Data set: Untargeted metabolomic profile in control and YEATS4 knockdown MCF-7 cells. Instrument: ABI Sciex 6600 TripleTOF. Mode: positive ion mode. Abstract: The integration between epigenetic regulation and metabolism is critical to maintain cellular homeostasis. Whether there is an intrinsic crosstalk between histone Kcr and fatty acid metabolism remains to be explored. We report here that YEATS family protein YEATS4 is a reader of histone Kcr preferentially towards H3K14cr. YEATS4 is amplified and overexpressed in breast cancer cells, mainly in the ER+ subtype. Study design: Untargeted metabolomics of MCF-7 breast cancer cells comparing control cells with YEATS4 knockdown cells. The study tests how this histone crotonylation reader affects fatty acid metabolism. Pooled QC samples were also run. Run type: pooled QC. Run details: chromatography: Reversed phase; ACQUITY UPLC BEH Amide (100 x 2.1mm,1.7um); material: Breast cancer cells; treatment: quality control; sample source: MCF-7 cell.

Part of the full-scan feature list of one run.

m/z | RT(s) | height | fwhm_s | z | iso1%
1057.948 | 470 | 6.4e3 | 2 | - | -
1057.569 | 470 | 5.3e3 | 2 | - | -
1057.830 | 470 | 4.5e3 | 5 | - | -
568.160 | 470 | 3.9e3 | 5 | 1 | 30
611.295 | 470 | 3.4e3 | 6 | - | -
749.111 | 470 | 3.1e3 | 8 | 1 | 39
269.576 | 470 | 2.6e3 | 3 | - | -
256.103 | 470 | 2.0e3 | 2 | - | -
815.980 | 470 | 1.7e3 | 4 | - | -
645.324 | 470 | 8.3e3 | 2 | - | -
818.242 | 470 | 5.1e3 | 6 | - | -
298.584 | 470 | 4.4e3 | 5 | - | -
543.987 | 470 | 3.4e3 | 3 | - | -
688.080 | 470 | 3.4e3 | 2 | - | -
565.161 | 470 | 2.6e3 | 13 | - | -
834.213 | 470 | 2.0e3 | 8 | - | -
400.160 | 470 | 1.9e3 | 5 | - | -
878.359 | 471 | 5.4e3 | 6 | - | -
429.058 | 471 | 5.1e3 | 18 | - | -
335.077 | 471 | 2.7e3 | 15 | - | -
400.164 | 471 | 2.3e3 | 13 | - | -
717.235 | 471 | 1.8e3 | 6 | - | -
1053.425 | 471 | 1.8e3 | 7 | - | -
309.106 | 472 | 5.8e3 | 29 | - | -
716.294 | 472 | 2.8e3 | 2 | - | -
1094.363 | 472 | 7.8e3 | 2 | - | -
1094.166 | 472 | 4.2e3 | 3 | - | -
920.383 | 472 | 3.8e3 | 3 | - | -
955.403 | 473 | 1.3e4 | 3 | 2 | 125
1092.031 | 473 | 7.4e3 | 3 | - | -
1091.607 | 473 | 5.7e3 | 3 | - | -
849.699 | 473 | 4.9e3 | 2 | - | -
310.097 | 473 | 3.1e3 | 17 | - | -
958.279 | 473 | 3.1e3 | 3 | - | -
878.703 | 473 | 2.9e3 | 3 | - | -
1092.593 | 473 | 2.7e3 | 6 | - | -
819.242 | 473 | 2.5e3 | 5 | - | -
1093.963 | 473 | 2.5e3 | 3 | - | -
284.043 | 473 | 2.1e3 | 4 | - | -
849.471 | 473 | 1.3e4 | 3 | - | -
394.103 | 473 | 1.2e4 | 8 | 1 | 17
601.359 | 473 | 1.1e4 | 11 | 1 | 56
628.375 | 473 | 9.0e3 | 3 | 1 | 25
849.585 | 473 | 8.4e3 | 3 | - | -
1027.489 | 473 | 8.3e3 | 3 | - | -
849.361 | 473 | 8.2e3 | 2 | - | -
1091.749 | 473 | 7.1e3 | 3 | - | -
1092.181 | 473 | 6.6e3 | 3 | - | -
1130.136 | 473 | 6.0e3 | 3 | - | -
662.692 | 473 | 5.3e3 | 3 | - | -
993.536 | 473 | 4.7e3 | 3 | - | -
136.065 | 473 | 4.6e3 | 10 | - | -
809.404 | 473 | 4.5e3 | 3 | - | -
993.048 | 473 | 4.3e3 | 3 | - | -
934.395 | 473 | 3.6e3 | 3 | - | -
322.087 | 473 | 3.3e3 | 9 | - | -
562.335 | 473 | 2.0e3 | 4 | 2 | 94
955.163 | 473 | 2.0e3 | 3 | - | -
657.150 | 473 | 1.8e3 | 9 | - | -
264.059 | 474 | 1.1e4 | 8 | - | -
537.121 | 474 | 8.7e3 | 7 | 2 | 62
1073.231 | 474 | 5.4e3 | 9 | 1 | 59
345.091 | 474 | 3.8e3 | 14 | - | -
651.141 | 474 | 3.7e3 | 9 | - | -
404.040 | 474 | 3.4e3 | 19 | - | -
624.347 | 474 | 3.0e3 | 3 | - | -
1092.473 | 474 | 2.8e3 | 4 | - | -
936.011 | 474 | 2.6e3 | 5 | 2 | 138
548.110 | 474 | 2.1e3 | 10 | 2 | 44
942.368 | 474 | 2.1e3 | 5 | - | -
470.159 | 474 | 1.8e3 | 6 | - | -
1157.403 | 475 | 6.2e3 | 3 | - | -
874.805 | 475 | 5.4e3 | 5 | 2 | 70
306.086 | 475 | 2.4e3 | 14 | - | -
941.516 | 475 | 5.2e3 | 4 | - | -
535.212 | 476 | 3.3e3 | 4 | - | -
715.075 | 476 | 2.9e3 | 3 | - | -
1058.229 | 476 | 2.8e3 | 3 | - | -
250.995 | 476 | 2.1e3 | 6 | - | -
225.080 | 476 | 2.1e3 | 8 | - | -
1102.503 | 476 | 2.0e3 | 4 | - | -
310.214 | 476 | 1.9e3 | 10 | - | -
958.465 | 476 | 1.7e3 | 6 | 2 | 142
742.235 | 477 | 3.3e3 | 6 | 1 | 66
977.410 | 477 | 2.3e3 | 2 | - | -
118.923 | 477 | 1.9e3 | 8 | - | -
266.075 | 477 | 1.9e3 | 19 | - | -
304.044 | 477 | 1.8e3 | 6 | - | -
308.600 | 477 | 1.6e3 | 4 | - | -
807.464 | 477 | 1.5e4 | 3 | 3 | 127
896.149 | 477 | 7.0e3 | 3 | 3 | 149
1059.726 | 477 | 5.1e3 | 2 | - | -
927.008 | 477 | 4.8e3 | 2 | 1 | 20
217.114 | 477 | 4.8e3 | 12 | - | -
134.031 | 477 | 4.0e3 | 22 | - | -
824.566 | 477 | 3.3e3 | 3 | - | -
464.096 | 477 | 2.6e3 | 4 | - | -
775.242 | 477 | 2.2e3 | 9 | - | -
175.125 | 477 | 1.7e3 | 8 | - | -
927.385 | 478 | 1.3e4 | 3 | - | -
